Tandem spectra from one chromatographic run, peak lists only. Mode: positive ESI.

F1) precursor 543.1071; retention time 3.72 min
# dominant
543.1055
# major
296.0863	317.0229	340.0398	479.0995
# minor
201.7943	253.0214	297.0958	298.0852	299.1056	302.1232	316.0118	318.0320	341.0424	480.1186	541.1021
# trace
268.0139	299.0194	319.0419	427.0728	451.1352	525.1071

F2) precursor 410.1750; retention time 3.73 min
# dominant
148.0750
# major
125.0715	133.0505
# minor
103.0510	120.0783	126.0656	149.0806	164.1041	181.0907	245.1037	408.1982
# trace
107.0424	146.0592	153.0958	166.0875	319.0778

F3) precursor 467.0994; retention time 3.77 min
# dominant
267.0775	317.0302	340.0465
# major
96.0270	107.0460	114.0960	127.0455	136.0650	265.1238	280.0461	299.0220	300.0143	310.0892	318.0116	327.1589	336.0992	374.0453	392.1197	414.1145	442.0830	448.1152	450.1929

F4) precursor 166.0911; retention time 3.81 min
# dominant
104.0464
# major
103.0514	105.0430	120.0799	133.0525	148.0781
# minor
94.0215	95.0529	96.0377	108.0432	109.0502	117.0503	118.0598	121.0828	130.0598	134.0548	146.0530
# trace
98.0581	110.0563

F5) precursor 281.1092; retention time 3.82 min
# dominant
281.1072
# major
123.0805
# minor
122.0711
# trace
94.0459	96.0723	97.0718	98.0537	105.0358	107.0493	108.0561	110.0609	111.0389	113.0372	120.0465	124.0757	125.0687	126.0528	134.0541	149.0187	149.0562	265.0692	279.1497

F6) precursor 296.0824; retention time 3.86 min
# dominant
296.0865
# major
97.0171	100.0651	103.0479	107.0442	108.0747	111.0541	120.0801	121.0316	124.0782	136.0830	148.0624	263.0681	266.1187	278.0721	280.0747
# minor
96.0257	101.0862	105.0565	113.0271	119.0399	257.3047

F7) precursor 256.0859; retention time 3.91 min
# dominant
102.0516
# major
107.0117	109.0296	120.0603	137.0213
# minor
100.0702	103.0569	138.0240
# trace
104.0390

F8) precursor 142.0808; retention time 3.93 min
# dominant
112.0180	113.0260
# minor
126.0309
# trace
99.0217	113.1166

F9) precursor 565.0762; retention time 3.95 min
# dominant
311.1030	312.1084
# major
96.0718	102.0654	266.9836	277.0945	280.9943	281.1256	291.0128	296.0599	311.9943	324.0930	335.0347	339.0832	340.1106	350.0367	413.2828	426.0383	455.0851	465.0463	529.0101	549.4557

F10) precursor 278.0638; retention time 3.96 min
# dominant
107.0398	120.0374
# major
96.0329	97.0735	99.0627	100.0793	103.0605	108.0511	109.0587	116.0668	121.0197	126.0359	130.0764	132.0450	133.0589	136.0652	149.0038	155.0974	157.9450	261.0974	262.0525	276.1707

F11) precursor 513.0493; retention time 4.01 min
# dominant
102.0515
# major
137.0253	269.0886
# minor
124.0656	138.0155	140.9698	260.1021	265.9843	266.9801	267.0893	268.0688	279.1622	282.0955	296.0769	299.0785	309.0336	350.0302	371.1887	394.0387	399.1628	426.0232	451.1039

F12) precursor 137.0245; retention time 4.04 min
# dominant
92.0430	120.0411
# major
91.0480	97.0925	132.1482
# trace
120.1391

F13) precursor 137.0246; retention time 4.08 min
# dominant
120.0417
# major
91.0558	94.0296	121.0949	137.0227
# minor
123.0567

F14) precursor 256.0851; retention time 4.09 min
# dominant
102.0510
# major
107.0099	109.0273	120.0630	137.0208
# minor
103.0569	138.0290
# trace
108.0114	110.0315

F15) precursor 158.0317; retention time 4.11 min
# dominant
112.0171	113.0306
# major
100.0157	114.0207
# minor
98.0001	99.0103	100.0758	130.0702
# trace
114.0994	116.8713

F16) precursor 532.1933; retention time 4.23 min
# dominant
102.0529	277.1159
# major
107.0449	137.0211	278.1026
# minor
104.0488	108.0420	109.0235	120.0708	121.0325	136.0824	149.0368	195.0531	256.0891	258.0776	280.0512	283.2094	288.0741	290.2256	293.1028	299.1084	321.0697

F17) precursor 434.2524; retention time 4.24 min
# dominant
110.0539	263.1542
# major
97.0639	98.0724	103.0417	108.0505	120.0537	137.0561	158.9584	162.0489	267.0873	270.9934	277.1306	279.1094	284.0877	285.0136	305.0391	315.0829	335.1353	397.0675	400.1008	414.2137

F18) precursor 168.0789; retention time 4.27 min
# dominant
108.0433
# major
105.0430	107.0512	109.0381	127.0520
# minor
98.0512	106.0647	109.9091	111.0404	113.9640	123.0749	125.1054	126.0543	143.0826	150.0476

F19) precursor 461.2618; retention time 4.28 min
# dominant
461.2595
# major
102.0521	110.0593	277.1174	278.1303	282.0903	290.1697
# minor
263.1631	264.0146	266.1171	293.1179	297.0702	298.0805	321.0978	324.1354	347.0649	349.0517	379.0205	397.2483	403.0925	420.9955	433.2448

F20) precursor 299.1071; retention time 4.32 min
# dominant
100.0666	107.0425	281.1202
# major
98.0551	99.0546	102.0993	109.0457	110.0764	122.0737	123.0706	133.0694	134.0882	147.0954	197.0558	254.0938	257.0944	259.0906	263.1963	271.1476	276.1176	283.0750	283.1644

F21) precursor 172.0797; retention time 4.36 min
# dominant
98.0902	117.0577	130.0684
# major
97.0635	99.0935	100.0649	103.0487	105.0604	110.0909	111.0673	112.0166	115.0730	115.9418	116.0621	128.0487	129.0605	142.0722
# minor
126.9748	155.0551

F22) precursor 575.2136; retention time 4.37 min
# dominant
299.1035
# major
300.1021
# minor
297.1356	301.0883	573.4969
# trace
298.1306	391.0519	415.1356	432.0239

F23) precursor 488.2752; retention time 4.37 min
# dominant
277.1131
# major
107.0485	278.1227	290.1710	488.2711
# minor
154.0919	279.1417	296.0733	322.1163	353.0919	446.0076	485.3280	486.2945
# trace
100.0797	102.0459	108.0484	143.0803	266.1562	334.0214	341.1449	410.1446	471.1917

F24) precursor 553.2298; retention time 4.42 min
# dominant
277.1178
# major
278.1187
# minor
107.0459	136.0728
# trace
279.1219

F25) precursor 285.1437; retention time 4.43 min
# dominant
110.0625	257.1209
# major
93.0467	103.0517	107.0632	113.0461	116.0486	119.0641	120.0491	121.1082	123.0711	134.0521	143.0774	265.1241	268.0915	283.0651	283.1432
# minor
131.0661	144.0282	254.1631	267.1197	269.1316

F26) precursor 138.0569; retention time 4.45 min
# dominant
93.0489	108.0631	109.0754	121.0738
# major
94.0579	96.0390	107.0550	120.0316
# minor
92.0413	95.0755	122.0716

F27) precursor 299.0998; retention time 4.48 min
# dominant
107.0449	297.1346
# major
98.0536	100.0719	110.0864	120.0417	123.0728	135.0583	139.0416	253.1129	255.1318	257.0136	280.1098
# minor
95.0385	101.0565	121.9263	125.0765	130.0640	255.9650	269.1512	272.1675	281.1010

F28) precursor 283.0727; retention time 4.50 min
# dominant
123.0812	283.0756
# major
95.0631	105.0624	110.0622	117.0520	139.0931	252.0269
# minor
97.0037	103.0467	107.0547	114.0874	124.0022	127.0530	140.0944	157.1097	162.0974	209.1012	251.0958	264.1240	265.1025	266.0807

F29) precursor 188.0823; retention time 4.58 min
# dominant
97.0057	99.0204	106.0631	107.0688	138.0394	139.0449	140.0511	170.0642
# major
112.0183	115.0512
# minor
94.0605	96.0709	98.0121	100.0229	101.0120	104.0512	105.0555	108.0760	117.0612	124.0213	152.0500	171.0608

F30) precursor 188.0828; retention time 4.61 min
# dominant
97.0067	99.0200	106.0625	107.0691	139.0436	140.0493	170.0666
# major
112.0184	138.0372
# minor
94.0609	98.0134	100.0194	104.0463	105.0478	108.0691	111.0192	113.0327	117.0519	118.0591	124.0189	152.0463	171.0653

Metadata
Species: Bacillus velezensis
Instrument: micrOTOF-Q II
Preparation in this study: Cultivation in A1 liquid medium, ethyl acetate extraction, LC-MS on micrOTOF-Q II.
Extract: ethyl acetate
Material: culture extract
Medium: A1 liquid medium
Project: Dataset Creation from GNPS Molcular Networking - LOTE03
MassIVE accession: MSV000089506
